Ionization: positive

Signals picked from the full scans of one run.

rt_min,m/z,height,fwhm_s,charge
15.31,187.980,9.1e0,3,-
15.32,540.541,3.6e1,5,-
15.32,632.599,3.1e1,7,-
15.32,496.483,2.5e1,5,-
15.32,630.577,2.4e1,6,-
15.32,657.589,1.2e1,3,-
15.32,714.682,1.0e1,4,-
15.33,223.993,4.5e1,4,-
15.33,590.559,4.2e1,5,-
15.33,580.567,3.9e1,5,-
15.33,652.655,2.6e1,3,-
15.33,638.647,2.5e1,6,-
15.33,563.536,2.4e1,4,-
15.33,678.662,2.3e1,4,-
15.33,651.626,1.5e1,4,-
15.33,575.393,7.1e0,5,-
15.34,103.959,2.0e1,7,-
15.34,631.592,1.7e1,6,-
15.34,601.534,1.6e1,8,-
15.35,546.500,3.0e1,3,-
15.35,565.543,2.0e1,4,-
15.35,542.551,1.9e1,5,-
15.35,422.375,1.8e1,4,-
15.35,559.130,1.8e1,3,-
15.35,371.099,1.7e1,4,-
15.35,468.465,1.5e1,6,-
15.36,536.519,4.9e1,5,-
15.36,574.540,3.1e1,4,-
15.36,614.562,2.3e1,4,-
15.36,575.530,2.2e1,5,-
15.36,102.508,1.4e1,5,-
15.36,131.532,6.1e0,4,-
15.36,636.652,3.2e1,5,-
15.36,619.592,2.4e1,10,-
15.36,603.553,2.3e1,4,-
15.36,102.126,1.6e1,4,-
15.36,544.504,1.5e1,4,-
15.36,746.535,7.1e0,5,-
15.37,618.597,3.5e1,11,-
15.37,539.524,2.6e1,5,-
15.37,117.961,2.4e1,7,-
15.38,593.580,2.3e1,7,-
15.38,693.678,1.1e1,4,-
15.39,223.988,4.7e1,21,-
15.39,608.605,4.3e1,8,1
15.39,644.604,2.8e1,7,-
15.39,707.495,7.1e0,4,-
15.40,622.617,3.6e1,5,-
15.40,630.596,2.7e1,3,-
15.40,596.610,2.6e1,3,-
15.40,286.907,1.8e1,6,-
15.40,105.951,9.1e0,5,-
15.41,648.628,3.0e1,3,-
15.41,541.211,2.9e1,6,-
15.41,494.475,2.2e1,3,3
15.41,601.541,1.5e1,3,-
15.41,585.498,1.4e1,7,-
15.41,485.286,1.3e1,5,-
15.41,619.386,6.1e0,4,-
15.42,610.620,4.1e1,10,-
15.42,636.628,3.9e1,6,-
15.42,579.561,2.5e1,3,-
15.42,647.621,2.3e1,3,-
15.42,600.547,1.9e1,3,-
15.42,599.513,1.0e1,6,-
15.42,607.582,3.0e1,4,-
15.42,520.474,2.5e1,4,-
15.42,686.647,2.3e1,5,-
15.42,482.467,1.8e1,3,-
15.42,110.021,1.6e1,8,-
15.43,550.526,5.3e1,12,-
15.43,534.507,3.7e1,5,-
15.43,650.643,3.3e1,9,-
15.43,581.582,2.3e1,6,-
15.43,113.516,1.4e1,6,-
15.44,594.587,4.7e1,11,-
15.44,145.957,4.3e1,15,-
15.44,672.637,1.8e1,4,-
15.44,136.025,1.3e1,3,-
15.45,552.552,4.9e1,5,-
15.45,628.570,2.9e1,9,-
15.45,591.558,2.7e1,4,-
15.45,508.275,2.0e1,6,-
15.45,182.190,1.7e1,5,-
15.46,609.606,3.0e1,2,-
15.46,138.977,2.1e1,5,-
15.46,452.405,1.7e1,4,-
15.46,556.591,1.7e1,4,-
15.46,424.361,1.5e1,3,-
15.46,492.465,1.5e1,3,-
15.46,720.713,1.3e1,5,-
15.47,580.576,4.8e1,10,-
15.47,592.572,4.3e1,14,-
15.47,624.630,3.6e1,12,1
15.47,652.662,2.8e1,11,-
15.47,587.533,2.0e1,5,-
15.47,631.580,1.8e1,4,-
15.47,314.284,1.6e1,3,-
15.47,441.333,1.2e1,4,-
15.47,716.208,1.2e1,4,-
15.47,620.602,5.1e1,8,-
15.47,114.014,2.4e1,7,-
15.47,635.632,2.1e1,6,-
15.47,623.638,2.0e1,5,-
15.47,102.128,1.7e1,12,-
15.48,632.599,3.1e1,5,-
15.48,602.560,3.1e1,6,-
15.48,656.609,2.2e1,7,-
15.48,575.525,2.0e1,3,-
15.48,645.612,2.0e1,5,-
15.49,538.529,5.2e1,15,-
15.49,636.638,4.8e1,9,-
15.49,582.588,4.2e1,8,-
15.49,510.497,4.1e1,6,-
15.49,534.494,3.3e1,6,-
15.49,630.582,3.2e1,7,-
15.49,927.228,2.2e1,5,-
15.49,718.727,1.7e1,3,-
15.49,528.562,1.2e1,4,-
15.50,554.554,5.2e1,8,-
15.50,453.784,3.5e1,13,-
15.50,577.552,3.4e1,9,-
15.50,223.994,3.4e1,6,-
15.50,520.486,2.7e1,4,-
15.50,468.438,2.0e1,5,-
15.51,552.542,5.5e1,21,-
15.51,664.655,3.2e1,7,-
15.51,494.468,2.0e1,4,-
15.51,715.195,1.9e1,5,-
15.51,380.332,1.3e1,7,-
15.51,391.282,1.0e1,3,-
15.52,632.609,3.4e1,13,-
15.52,114.018,2.1e1,10,-
15.52,499.514,1.1e1,4,-
15.53,604.577,5.0e1,13,1
15.53,553.557,3.8e1,2,-
15.53,522.500,3.8e1,6,-
15.53,142.995,3.0e1,8,-
15.53,600.540,2.8e1,8,-
15.53,508.489,2.8e1,9,-
15.53,165.991,2.8e1,3,-
15.53,642.584,2.3e1,4,-
15.53,584.485,1.5e1,4,-
15.53,467.275,1.1e1,5,-
15.53,182.961,5.1e1,4,-
15.53,591.565,2.8e1,6,-
15.53,652.675,2.7e1,7,-
15.53,659.627,1.8e1,5,-
15.53,533.487,1.6e1,6,-
15.53,733.711,1.0e1,4,-
15.53,495.490,9.3e0,3,-
15.54,513.517,1.7e1,7,-
15.55,638.648,4.7e1,8,-
15.55,604.561,3.6e1,3,-
15.55,284.909,3.6e1,10,-
15.55,603.564,2.7e1,6,-
15.55,112.085,1.6e1,6,-
15.55,529.257,1.0e1,7,-
15.56,608.608,5.3e1,10,-
15.56,145.955,4.1e1,16,-
15.56,663.661,2.8e1,4,-
15.56,542.560,2.5e1,5,-
15.56,484.467,2.3e1,4,-
15.56,457.332,1.9e1,11,-
15.56,483.466,1.3e1,5,-
15.56,557.595,1.2e1,5,-
15.57,186.980,5.0e1,5,-
15.57,602.563,3.8e1,7,-
15.57,672.631,3.2e1,4,-
15.57,560.514,2.8e1,6,-
15.57,637.645,2.3e1,3,-
15.57,558.496,1.8e1,6,-
15.57,167.990,1.5e1,7,-
15.57,682.611,1.4e1,6,-
15.58,596.607,4.8e1,4,-
15.58,100.012,4.5e1,18,-
15.58,560.507,3.1e1,7,-
15.58,653.652,2.3e1,8,-
15.58,586.529,2.3e1,5,-
15.58,686.531,1.5e1,6,-
15.58,336.311,1.2e1,4,-
15.58,462.391,1.0e1,4,-
15.58,630.594,3.0e1,7,-
15.58,619.587,3.0e1,3,-
15.58,563.538,2.5e1,6,-
15.58,182.192,2.3e1,5,-
15.58,117.960,2.0e1,4,-
15.58,639.156,1.3e1,3,-
15.59,566.557,5.6e1,2,1
15.59,644.611,3.3e1,8,-
15.59,617.574,2.0e1,4,-
15.60,535.493,1.9e1,9,-
15.60,675.649,1.8e1,3,-
15.60,528.552,1.8e1,4,-
15.61,592.564,5.0e1,4,-
15.61,603.548,2.5e1,7,-
15.61,355.291,9.3e0,2,-
15.62,622.625,5.6e1,6,-
15.62,632.597,4.3e1,6,-
15.62,616.575,3.4e1,7,-
